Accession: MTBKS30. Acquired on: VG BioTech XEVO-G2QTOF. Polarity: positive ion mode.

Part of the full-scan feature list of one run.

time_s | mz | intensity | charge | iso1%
564 | 158.961 | 1.8e2 | - | -
564 | 114.015 | 1.3e2 | - | -
565 | 279.228 | 2.0e2 | - | -
565 | 156.990 | 1.9e2 | - | -
565 | 94.044 | 1.6e2 | - | -
565 | 223.986 | 2.0e2 | - | -
566 | 255.228 | 2.4e2 | - | -
566 | 235.172 | 1.7e2 | - | -
566 | 151.039 | 1.2e2 | - | -
566 | 160.096 | 1.6e2 | - | -
566 | 142.126 | 1.4e2 | - | -
566 | 110.020 | 2.2e2 | - | -
566 | 284.913 | 2.0e2 | - | -
566 | 130.046 | 2.0e2 | - | -
566 | 148.062 | 1.6e2 | - | -
566 | 171.149 | 1.3e2 | - | -
567 | 329.247 | 1.1e2 | - | -
567 | 186.979 | 2.4e2 | - | -
567 | 158.963 | 2.3e2 | - | -
567 | 182.962 | 1.8e2 | - | -
567 | 163.034 | 1.2e2 | - | -
567 | 195.993 | 1.6e2 | - | -
567 | 101.069 | 1.2e2 | - | -
568 | 279.236 | 2.4e2 | - | -
568 | 149.929 | 1.8e2 | - | -
568 | 112.515 | 3.0e2 | - | -
568 | 225.168 | 1.6e2 | - | -
568 | 132.530 | 1.3e2 | - | -
568 | 141.980 | 1.4e2 | - | -
568 | 131.532 | 2.0e2 | - | -
568 | 156.991 | 1.9e2 | - | -
568 | 149.933 | 1.5e2 | - | -
568 | 185.982 | 1.3e2 | - | -
569 | 91.508 | 1.5e2 | - | -
569 | 126.972 | 1.2e2 | - | -
569 | 163.037 | 2.9e2 | - | -
569 | 112.521 | 2.2e2 | - | -
569 | 110.022 | 1.7e2 | - | -
570 | 281.244 | 2.4e2 | - | -
570 | 227.197 | 1.5e2 | - | -
570 | 171.151 | 1.1e2 | - | -
570 | 148.059 | 1.7e2 | - | -
570 | 91.504 | 2.1e2 | - | -
570 | 297.241 | 1.7e2 | - | -
571 | 149.930 | 1.6e2 | - | -
571 | 255.223 | 1.2e2 | - | -
571 | 163.041 | 2.1e2 | - | -
572 | 158.957 | 2.0e2 | - | -
572 | 147.933 | 1.4e2 | - | -
572 | 94.046 | 1.9e2 | - | -
572 | 283.261 | 1.3e2 | - | -
572 | 112.518 | 2.4e2 | - | -
572 | 171.145 | 1.3e2 | - | -
573 | 165.981 | 1.4e2 | - | -
573 | 255.234 | 2.9e2 | - | -
573 | 223.988 | 2.3e2 | - | -
573 | 149.934 | 1.7e2 | - | -
573 | 128.107 | 1.3e2 | - | -
573 | 256.921 | 1.3e2 | - | -
573 | 281.243 | 1.7e2 | - | -
573 | 284.914 | 1.4e2 | - | -
573 | 297.248 | 1.2e2 | - | -
574 | 111.524 | 3.3e2 | - | -
574 | 199.170 | 1.1e2 | - | -
574 | 156.990 | 1.8e2 | - | -
574 | 141.980 | 1.8e2 | - | -
574 | 102.126 | 1.1e2 | - | -
575 | 140.996 | 2.1e2 | - | -
575 | 147.928 | 1.9e2 | - | -
575 | 171.152 | 1.5e2 | - | -
575 | 158.981 | 1.2e2 | - | -
575 | 381.082 | 1.2e2 | - | -
576 | 130.050 | 2.4e2 | - | -
576 | 91.500 | 2.7e2 | - | -
576 | 142.121 | 2.6e2 | - | -
576 | 195.990 | 1.3e2 | - | -
576 | 279.236 | 2.4e2 | - | -
576 | 148.060 | 1.5e2 | - | -
576 | 190.954 | 1.1e2 | - | -
577 | 281.249 | 2.2e2 | 1 | 24
577 | 112.516 | 1.5e2 | - | -
577 | 225.197 | 1.2e2 | - | -
577 | 280.235 | 1.2e2 | - | -
578 | 184.991 | 2.9e2 | - | -
578 | 156.995 | 1.2e2 | - | -
578 | 131.533 | 2.1e2 | - | -
578 | 158.957 | 1.3e2 | - | -
578 | 153.128 | 1.2e2 | - | -
579 | 176.091 | 1.4e2 | - | -
579 | 224.161 | 3.4e2 | - | -
579 | 110.019 | 2.0e2 | - | -
579 | 147.928 | 1.3e2 | - | -
579 | 354.403 | 1.2e2 | - | -
579 | 142.124 | 2.2e2 | - | -
579 | 102.128 | 1.5e2 | - | -
580 | 354.411 | 2.7e2 | - | -
580 | 148.060 | 2.1e2 | - | -
580 | 188.956 | 1.8e2 | - | -
580 | 140.991 | 2.7e2 | - | -
580 | 160.096 | 1.7e2 | - | -
580 | 110.022 | 1.4e2 | - | -
581 | 297.244 | 1.8e2 | - | -
581 | 149.929 | 1.3e2 | - | -
581 | 141.982 | 2.1e2 | - | -
581 | 284.915 | 1.4e2 | - | -
581 | 283.257 | 1.4e2 | - | -
581 | 279.232 | 2.7e2 | - | -
581 | 156.989 | 1.8e2 | - | -
581 | 149.934 | 1.1e2 | - | -
582 | 195.994 | 1.6e2 | - | -
582 | 91.500 | 1.3e2 | - | -
582 | 220.537 | 1.3e2 | - | -
582 | 142.121 | 2.4e2 | - | -
582 | 171.148 | 1.9e2 | - | -
583 | 163.039 | 3.5e2 | - | -
583 | 130.052 | 1.5e2 | - | -
583 | 112.515 | 1.9e2 | - | -
583 | 131.533 | 2.2e2 | - | -
584 | 99.512 | 1.2e2 | - | -
584 | 190.962 | 1.3e2 | - | -
584 | 91.503 | 2.8e2 | - | -
584 | 141.984 | 2.0e2 | - | -
584 | 140.992 | 2.9e2 | - | -
584 | 188.958 | 2.4e2 | - | -
584 | 94.045 | 2.1e2 | - | -
584 | 241.218 | 1.4e2 | - | -
586 | 90.507 | 2.4e2 | - | -
586 | 147.930 | 1.2e2 | - | -
586 | 354.405 | 1.2e2 | - | -
586 | 148.059 | 1.9e2 | - | -
586 | 160.094 | 1.7e2 | - | -
586 | 176.093 | 1.4e2 | - | -
586 | 151.035 | 1.2e2 | - | -
587 | 158.960 | 1.7e2 | - | -
587 | 225.166 | 1.7e2 | - | -
587 | 132.530 | 1.2e2 | - | -
587 | 99.512 | 1.2e2 | - | -
587 | 143.958 | 1.1e2 | - | -
587 | 182.963 | 1.7e2 | - | -
587 | 91.503 | 3.2e2 | - | -
587 | 454.292 | 2.5e2 | 1 | 33
587 | 284.910 | 1.5e2 | - | -
588 | 224.170 | 3.0e2 | - | -
588 | 227.200 | 1.9e2 | - | -
588 | 153.127 | 1.4e2 | - | -
588 | 335.197 | 1.3e2 | - | -
588 | 140.996 | 2.5e2 | - | -
588 | 279.237 | 2.4e2 | - | -
588 | 141.985 | 2.6e2 | - | -
588 | 381.082 | 2.4e2 | - | -
588 | 156.990 | 2.2e2 | - | -
588 | 128.104 | 1.5e2 | - | -
589 | 141.981 | 2.2e2 | - | -
589 | 297.245 | 1.5e2 | - | -
589 | 190.962 | 1.3e2 | - | -
589 | 158.984 | 1.2e2 | - | -
589 | 353.206 | 1.2e2 | - | -
590 | 190.953 | 1.9e2 | - | -
590 | 101.070 | 1.4e2 | - | -
590 | 102.034 | 1.3e2 | - | -
590 | 195.995 | 1.3e2 | - | -
590 | 188.954 | 1.2e2 | - | -
591 | 128.108 | 1.2e2 | - | -
591 | 160.983 | 1.1e2 | - | -
591 | 130.050 | 3.3e2 | - | -
591 | 223.984 | 1.6e2 | - | -
591 | 182.959 | 1.6e2 | - | -
591 | 283.266 | 1.8e2 | - | -
591 | 114.018 | 1.3e2 | - | -
592 | 112.517 | 3.6e2 | - | -
592 | 522.351 | 1.4e2 | - | -
592 | 286.910 | 1.1e2 | - | -
592 | 142.121 | 2.6e2 | - | -
592 | 153.129 | 1.9e2 | - | -
592 | 281.249 | 1.5e2 | - | -
593 | 223.992 | 2.3e2 | - | -
593 | 186.981 | 3.3e2 | - | -
593 | 496.344 | 2.1e2 | - | -
593 | 335.200 | 1.2e2 | - | -
593 | 255.224 | 2.2e2 | - | -
593 | 94.045 | 1.4e2 | - | -
593 | 255.239 | 1.7e2 | - | -
594 | 279.228 | 2.5e2 | - | -
594 | 160.097 | 1.6e2 | - | -
594 | 279.095 | 1.3e2 | - | -
594 | 163.035 | 2.5e2 | - | -
594 | 297.236 | 1.4e2 | - | -
595 | 180.008 | 1.1e2 | - | -
595 | 186.984 | 2.7e2 | - | -
596 | 94.044 | 2.0e2 | - | -
596 | 165.982 | 1.4e2 | - | -
596 | 143.962 | 1.2e2 | - | -
597 | 149.024 | 1.2e2 | - | -
597 | 255.229 | 2.6e2 | - | -
597 | 190.956 | 1.9e2 | - | -
597 | 381.083 | 1.2e2 | - | -
597 | 281.249 | 1.9e2 | - | -
597 | 141.980 | 1.6e2 | - | -
597 | 147.931 | 1.8e2 | - | -
597 | 128.105 | 1.3e2 | - | -
597 | 142.127 | 1.2e2 | - | -
597 | 195.992 | 1.2e2 | - | -
598 | 149.929 | 2.4e2 | - | -
598 | 158.959 | 1.8e2 | - | -
598 | 182.962 | 1.5e2 | - | -
598 | 255.237 | 1.7e2 | - | -
598 | 255.234 | 2.5e2 | - | -
599 | 160.980 | 2.0e2 | - | -
599 | 223.987 | 2.7e2 | - | -
599 | 140.993 | 2.1e2 | - | -
599 | 148.058 | 2.0e2 | - | -
599 | 195.994 | 1.2e2 | - | -
600 | 225.161 | 1.2e2 | - | -
600 | 128.109 | 1.1e2 | - | -
600 | 449.111 | 1.4e2 | - | -
600 | 186.981 | 2.9e2 | - | -
600 | 131.533 | 2.2e2 | - | -
600 | 91.506 | 1.5e2 | - | -
600 | 156.988 | 1.4e2 | - | -
601 | 156.992 | 2.2e2 | - | -
601 | 354.407 | 1.5e2 | - | -
601 | 99.510 | 1.3e2 | - | -
601 | 141.980 | 2.2e2 | - | -
601 | 195.992 | 2.0e2 | - | -
601 | 182.961 | 1.9e2 | - | -
601 | 256.235 | 1.1e2 | - | -
602 | 158.963 | 2.3e2 | - | -
602 | 94.046 | 1.4e2 | - | -
602 | 283.271 | 1.4e2 | - | -
602 | 174.957 | 1.3e2 | - | -
602 | 317.112 | 2.8e2 | - | -
602 | 140.992 | 1.9e2 | - | -
602 | 160.099 | 1.6e2 | - | -
602 | 355.096 | 1.6e2 | - | -
602 | 91.503 | 3.3e2 | - | -
602 | 449.105 | 1.9e2 | - | -
602 | 149.932 | 1.8e2 | - | -
603 | 279.164 | 3.6e2 | - | -
603 | 101.069 | 2.1e2 | - | -
603 | 381.075 | 1.6e2 | - | -
603 | 284.901 | 1.5e2 | - | -
603 | 279.237 | 1.7e2 | - | -
604 | 279.229 | 2.6e2 | - | -
604 | 195.994 | 1.9e2 | - | -
604 | 224.153 | 1.5e2 | - | -
604 | 283.262 | 3.6e2 | 1 | 18
604 | 317.118 | 2.3e2 | - | -
604 | 281.249 | 2.0e2 | - | -
604 | 190.957 | 1.9e2 | - | -
604 | 171.150 | 1.6e2 | - | -
604 | 276.050 | 1.4e2 | - | -
604 | 140.999 | 1.3e2 | - | -
604 | 279.159 | 3.3e2 | - | -
605 | 132.529 | 1.8e2 | - | -
605 | 182.958 | 1.2e2 | - | -
607 | 91.501 | 2.8e2 | - | -
607 | 284.913 | 1.7e2 | - | -
607 | 176.092 | 1.4e2 | - | -
607 | 142.122 | 2.0e2 | - | -
607 | 255.233 | 1.9e2 | - | -
607 | 114.016 | 1.4e2 | - | -
607 | 140.996 | 2.1e2 | - | -
607 | 255.228 | 2.0e2 | - | -
607 | 171.148 | 1.7e2 | - | -
607 | 188.955 | 1.6e2 | - | -
607 | 178.992 | 1.5e2 | - | -
607 | 241.213 | 1.3e2 | - | -
608 | 283.265 | 3.4e2 | - | -
608 | 160.092 | 1.3e2 | - | -
608 | 223.987 | 3.3e2 | - | -
608 | 94.045 | 2.3e2 | - | -
608 | 149.928 | 1.3e2 | - | -
609 | 101.071 | 1.7e2 | - | -
609 | 130.051 | 2.9e2 | - | -
609 | 188.958 | 1.9e2 | - | -
609 | 225.165 | 1.2e2 | - | -
610 | 91.503 | 2.2e2 | - | -
610 | 160.980 | 1.4e2 | - | -
610 | 142.989 | 1.4e2 | - | -
610 | 279.159 | 1.3e2 | - | -
610 | 149.025 | 2.1e2 | - | -
610 | 151.033 | 1.5e2 | - | -
611 | 449.108 | 1.6e2 | - | -
611 | 109.521 | 1.5e2 | - | -
611 | 163.040 | 3.5e2 | - | -
611 | 148.061 | 2.9e2 | - | -
611 | 128.106 | 1.9e2 | - | -
611 | 114.014 | 1.2e2 | - | -
611 | 255.233 | 2.0e2 | - | -
611 | 188.954 | 1.6e2 | - | -
612 | 143.957 | 1.1e2 | - | -
612 | 186.975 | 1.5e2 | - | -
612 | 195.991 | 1.8e2 | - | -
612 | 112.522 | 2.1e2 | - | -
612 | 381.080 | 1.3e2 | - | -
613 | 147.932 | 1.8e2 | - | -
613 | 149.933 | 1.6e2 | - | -
613 | 110.019 | 3.0e2 | - | -
613 | 284.267 | 1.2e2 | - | -
613 | 91.004 | 1.1e2 | - | -
613 | 140.991 | 2.0e2 | - | -
613 | 112.514 | 2.0e2 | - | -
613 | 186.983 | 3.0e2 | - | -
614 | 297.246 | 1.9e2 | - | -
614 | 251.140 | 1.3e2 | - | -
614 | 94.044 | 2.0e2 | - | -
614 | 176.092 | 1.5e2 | - | -
614 | 160.983 | 1.3e2 | - | -
614 | 143.953 | 1.3e2 | - | -
614 | 149.018 | 1.2e2 | - | -
614 | 160.098 | 1.9e2 | - | -
614 | 255.232 | 1.7e2 | - | -
614 | 225.169 | 1.2e2 | - | -
615 | 163.036 | 3.2e2 | - | -
615 | 113.099 | 1.6e2 | - | -
615 | 165.981 | 1.4e2 | - | -
615 | 190.960 | 1.4e2 | - | -
615 | 131.533 | 3.2e2 | - | -
615 | 91.502 | 3.0e2 | - | -
615 | 153.123 | 1.3e2 | - | -
615 | 149.021 | 1.5e2 | - | -
616 | 178.990 | 1.9e2 | - | -
617 | 112.520 | 2.8e2 | - | -
617 | 267.269 | 1.8e2 | - | -
617 | 156.987 | 1.7e2 | - | -
617 | 381.080 | 1.5e2 | - | -
617 | 151.037 | 1.3e2 | - | -
617 | 147.077 | 1.2e2 | - | -
617 | 140.994 | 2.6e2 | - | -
617 | 297.243 | 2.0e2 | - | -
618 | 165.984 | 1.6e2 | - | -
618 | 355.102 | 1.4e2 | - | -
618 | 127.036 | 1.2e2 | - | -
618 | 190.956 | 1.8e2 | - | -
618 | 220.540 | 1.6e2 | - | -
618 | 85.078 | 1.3e2 | - | -
618 | 328.325 | 1.3e2 | - | -
618 | 284.911 | 1.8e2 | - | -
618 | 195.997 | 1.3e2 | - | -
618 | 176.090 | 1.2e2 | - | -
618 | 109.520 | 1.1e2 | - | -
619 | 128.107 | 2.7e2 | - | -
619 | 186.985 | 2.7e2 | - | -
619 | 268.086 | 2.2e2 | - | -
619 | 149.023 | 1.6e2 | - | -
619 | 160.100 | 1.6e2 | - | -
619 | 85.077 | 1.2e2 | - | -
620 | 224.159 | 3.4e2 | - | -
620 | 284.266 | 2.3e2 | - | -
620 | 381.076 | 1.6e2 | - | -
620 | 153.127 | 1.4e2 | - | -
620 | 225.172 | 1.2e2 | - | -
620 | 182.961 | 2.2e2 | - | -
620 | 165.979 | 1.3e2 | - | -
620 | 223.992 | 3.6e2 | - | -
620 | 142.122 | 2.9e2 | - | -
620 | 140.991 | 1.7e2 | - | -
620 | 297.240 | 1.4e2 | - | -
621 | 188.957 | 2.8e2 | - | -
621 | 195.991 | 2.4e2 | - | -
621 | 190.956 | 1.5e2 | - | -
621 | 449.110 | 1.2e2 | - | -
621 | 91.502 | 3.2e2 | - | -
621 | 91.005 | 1.3e2 | - | -
621 | 149.931 | 1.6e2 | - | -
621 | 163.039 | 3.2e2 | - | -
621 | 94.044 | 1.5e2 | - | -
621 | 195.994 | 1.5e2 | - | -
621 | 174.958 | 1.2e2 | - | -
622 | 190.959 | 1.6e2 | - | -
622 | 178.990 | 1.6e2 | - | -
622 | 281.258 | 1.4e2 | - | -
622 | 113.103 | 1.1e2 | - | -
622 | 101.072 | 1.5e2 | - | -
622 | 267.272 | 1.5e2 | - | -
623 | 128.106 | 1.5e2 | - | -
623 | 156.990 | 2.9e2 | - | -
623 | 140.996 | 2.2e2 | - | -
623 | 284.266 | 2.2e2 | - | -
623 | 160.095 | 1.6e2 | - | -
623 | 94.044 | 3.0e2 | - | -
623 | 281.253 | 2.0e2 | - | -
623 | 171.144 | 1.2e2 | - | -
624 | 228.232 | 1.5e2 | - | -
624 | 381.079 | 1.2e2 | - | -
624 | 130.048 | 3.1e2 | - | -
624 | 182.960 | 2.0e2 | - | -
624 | 128.103 | 1.8e2 | - | -
624 | 223.991 | 2.6e2 | - | -
624 | 171.150 | 1.8e2 | - | -
624 | 279.237 | 1.4e2 | - | -
625 | 142.122 | 2.8e2 | - | -
625 | 188.961 | 1.1e2 | - | -
625 | 284.912 | 2.6e2 | - | -
625 | 284.262 | 1.5e2 | - | -
625 | 163.043 | 2.9e2 | - | -
625 | 188.955 | 1.8e2 | - | -
625 | 156.986 | 1.3e2 | - | -
625 | 149.024 | 1.1e2 | - | -
626 | 141.983 | 3.3e2 | - | -
